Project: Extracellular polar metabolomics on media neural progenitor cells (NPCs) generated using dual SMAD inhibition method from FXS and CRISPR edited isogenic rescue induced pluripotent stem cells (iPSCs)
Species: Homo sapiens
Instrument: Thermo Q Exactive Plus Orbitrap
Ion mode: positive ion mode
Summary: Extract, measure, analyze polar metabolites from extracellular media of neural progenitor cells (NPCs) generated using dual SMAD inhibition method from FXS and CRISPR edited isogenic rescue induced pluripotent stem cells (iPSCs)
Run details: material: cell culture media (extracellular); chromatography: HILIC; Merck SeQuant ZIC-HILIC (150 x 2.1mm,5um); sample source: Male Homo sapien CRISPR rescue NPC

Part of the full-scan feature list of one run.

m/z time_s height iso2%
150.128 58 7.5e4 -
82.066 58 6.8e4 -
161.128 58 6.3e4 -
174.112 58 6.1e4 -
663.453 58 5.0e4 -
185.038 58 4.3e4 -
251.248 58 4.3e4 -
119.118 58 3.9e4 -
118.082 59 1.1e5 -
164.067 59 6.7e4 -
181.108 59 5.7e4 -
235.107 59 5.6e4 -
174.102 59 5.3e4 -
239.248 59 4.7e4 -
178.133 61 1.0e5 -
136.056 61 8.8e4 -
180.076 61 4.6e4 -
168.149 61 3.9e4 -
206.129 62 5.2e4 -
209.013 62 4.3e4 -
91.055 64 3.2e5 -
192.175 64 1.3e5 -
337.296 64 9.1e4 -
71.061 64 8.7e4 -
136.067 64 8.3e4 -
191.092 64 6.9e4 -
409.271 64 5.9e4 -
111.067 64 4.9e4 -
214.108 64 4.6e4 -
178.129 65 8.6e4 -
237.123 65 5.1e4 -
160.076 66 5.9e4 -
75.056 66 5.9e4 -
182.165 66 5.4e4 -
157.045 66 4.9e4 -
133.079 66 4.9e4 -
204.113 66 4.0e4 -
118.082 68 1.1e5 -
208.022 68 1.1e5 -
213.232 68 8.3e4 -
144.927 68 6.3e4 -
432.280 68 6.2e4 -
204.065 68 5.4e4 -
119.035 68 4.5e4 -
224.103 68 4.4e4 -
156.138 68 4.3e4 -
277.094 69 6.3e4 -
629.314 69 4.3e4 -
319.072 71 5.3e4 -
157.061 71 5.3e4 -
428.275 71 5.1e4 -
476.305 71 4.5e4 -
168.066 72 1.1e5 -
150.066 72 6.1e4 -
332.331 72 6.0e4 -
169.108 74 4.6e4 -
100.040 75 4.3e4 -
223.165 77 6.3e4 -
215.157 77 5.4e4 -
196.133 78 5.7e4 -
112.112 78 5.4e4 -
97.040 78 5.2e4 -
165.077 79 6.5e4 -
240.113 79 5.4e4 -
85.040 79 5.3e4 -
176.071 79 5.1e4 -
209.013 79 5.1e4 -
91.055 81 3.1e5 -
136.067 81 7.9e4 -
238.118 81 6.9e4 -
182.165 81 6.6e4 -
226.107 81 5.2e4 -
206.129 81 5.2e4 -
220.119 81 5.0e4 -
119.118 81 4.3e4 -
339.373 82 4.5e4 -
203.081 84 5.4e4 -
100.087 84 4.0e4 -
213.113 85 5.2e4 -
381.170 85 5.1e4 -
137.071 87 2.4e5 -
178.133 87 1.1e5 -
118.082 87 1.1e5 -
395.186 87 9.4e4 -
193.108 87 7.8e4 -
227.139 87 5.9e4 -
193.002 87 5.7e4 -
122.086 87 5.0e4 -
178.108 87 5.0e4 -
100.040 87 4.4e4 -
206.154 88 4.2e5 -
168.066 88 1.4e5 -
240.108 88 9.1e4 -
154.050 88 7.8e4 -
541.262 88 7.6e4 -
222.149 88 7.4e4 -
168.076 88 7.2e4 -
164.067 88 6.4e4 -
168.149 88 6.3e4 -
270.109 88 6.0e4 -
